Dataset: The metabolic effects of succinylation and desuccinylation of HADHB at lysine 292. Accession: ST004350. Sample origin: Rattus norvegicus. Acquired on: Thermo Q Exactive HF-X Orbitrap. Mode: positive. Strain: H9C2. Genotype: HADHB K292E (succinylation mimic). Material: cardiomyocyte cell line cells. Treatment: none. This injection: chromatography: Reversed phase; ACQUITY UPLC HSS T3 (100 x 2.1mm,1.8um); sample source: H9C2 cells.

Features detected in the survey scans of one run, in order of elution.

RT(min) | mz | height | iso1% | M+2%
0.83 | 274.964 | 4.6e6 | - | -
0.83 | 524.879 | 4.5e6 | - | -
0.83 | 534.747 | 4.4e6 | - | -
0.83 | 562.786 | 4.3e6 | - | -
0.83 | 584.827 | 4.0e6 | - | -
0.83 | 378.846 | 4.0e6 | - | -
0.83 | 217.006 | 3.8e6 | - | -
0.83 | 306.889 | 3.8e6 | - | -
0.83 | 582.834 | 3.4e6 | - | -
0.83 | 642.788 | 3.3e6 | - | -
0.83 | 192.962 | 3.3e6 | - | -
0.83 | 518.803 | 3.0e6 | - | -
0.83 | 446.869 | 2.9e6 | - | -
0.83 | 598.695 | 2.9e6 | - | -
0.83 | 592.708 | 2.7e6 | - | -
0.83 | 736.659 | 2.6e6 | - | -
0.83 | 634.720 | 2.5e6 | - | -
0.83 | 554.711 | 2.3e6 | - | -
0.83 | 332.924 | 2.3e6 | - | -
0.83 | 560.706 | 2.2e6 | - | -
0.83 | 496.756 | 2.1e6 | - | -
0.83 | 710.617 | 2.1e6 | - | -
0.83 | 694.672 | 2.0e6 | - | -
0.83 | 460.844 | 2.0e6 | - | -
0.83 | 550.722 | 1.8e6 | - | -
0.83 | 386.890 | 1.8e6 | - | -
0.83 | 261.130 | 1.7e6 | - | -
0.83 | 794.612 | 1.7e6 | - | -
0.83 | 366.891 | 1.5e6 | - | -
0.83 | 344.909 | 1.4e6 | - | -
0.83 | 205.956 | 1.2e6 | - | -
0.84 | 480.781 | 6.2e6 | - | -
0.84 | 594.703 | 5.2e6 | - | -
0.84 | 79.990 | 4.5e6 | - | -
0.84 | 654.657 | 4.3e6 | - | -
0.84 | 410.758 | 3.9e6 | - | -
0.84 | 712.614 | 3.2e6 | - | -
0.84 | 610.673 | 3.0e6 | - | -
0.84 | 240.878 | 3.0e6 | - | -
0.84 | 576.683 | 2.9e6 | - | -
0.84 | 414.756 | 2.7e6 | - | -
0.84 | 772.552 | 2.4e6 | - | -
0.84 | 308.878 | 2.2e6 | - | -
0.84 | 150.977 | 2.0e6 | - | -
0.84 | 356.967 | 1.7e6 | - | -
0.84 | 310.875 | 1.6e6 | - | -
0.84 | 284.858 | 1.4e6 | - | -
0.84 | 196.876 | 1.2e6 | - | -
0.86 | 340.822 | 9.3e6 | - | -
0.86 | 296.839 | 9.1e6 | - | -
0.86 | 536.744 | 7.9e6 | - | -
0.86 | 123.972 | 7.4e6 | - | -
0.86 | 354.800 | 6.1e6 | - | -
0.86 | 224.952 | 6.0e6 | - | -
0.86 | 332.797 | 2.2e6 | - | -
0.86 | 668.629 | 2.0e6 | - | -
0.86 | 163.954 | 1.4e6 | - | -
0.87 | 183.975 | 8.7e6 | - | -
0.87 | 634.589 | 5.1e6 | - | -
0.87 | 470.714 | 4.3e6 | - | -
0.87 | 716.581 | 2.9e6 | - | -
0.87 | 401.286 | 2.0e6 | - | -
0.87 | 636.587 | 1.9e6 | - | -
0.87 | 578.627 | 1.7e6 | - | -
0.87 | 516.725 | 1.5e6 | - | -
0.87 | 203.977 | 1.3e6 | - | -
0.87 | 138.913 | 1.3e6 | - | -
0.88 | 746.524 | 3.8e6 | - | -
0.88 | 714.587 | 2.9e6 | - | -
0.88 | 508.624 | 2.4e6 | - | -
0.88 | 202.856 | 2.0e6 | - | -
0.88 | 644.584 | 2.0e6 | - | -
0.88 | 424.785 | 2.0e6 | - | -
0.88 | 762.497 | 1.9e6 | - | -
0.88 | 780.449 | 1.8e6 | - | -
0.88 | 862.435 | 1.8e6 | - | -
0.88 | 378.730 | 1.6e6 | - | -
0.88 | 156.964 | 1.4e6 | - | -
0.89 | 548.612 | 5.6e6 | - | -
0.89 | 446.672 | 4.9e6 | - | -
0.89 | 550.605 | 3.7e6 | - | -
0.89 | 608.563 | 3.6e6 | - | -
0.89 | 604.569 | 2.7e6 | - | -
0.89 | 486.656 | 2.5e6 | - | -
0.89 | 664.527 | 2.5e6 | - | -
0.89 | 764.489 | 2.4e6 | - | -
0.89 | 704.535 | 2.4e6 | - | -
0.89 | 782.442 | 1.9e6 | - | -
0.89 | 566.581 | 1.8e6 | - | -
0.89 | 124.938 | 1.6e6 | - | -
0.89 | 276.788 | 1.4e6 | - | -
0.89 | 269.209 | 1.4e6 | - | -
0.89 | 251.126 | 1.4e6 | - | -
0.89 | 132.083 | 1.2e6 | - | -
0.90 | 488.656 | 7.3e6 | - | -
0.90 | 313.236 | 4.8e6 | - | -
0.90 | 350.986 | 3.2e6 | - | -
0.90 | 494.646 | 1.7e6 | - | -
0.90 | 400.984 | 1.1e6 | - | -
0.92 | 596.701 | 3.9e6 | - | -
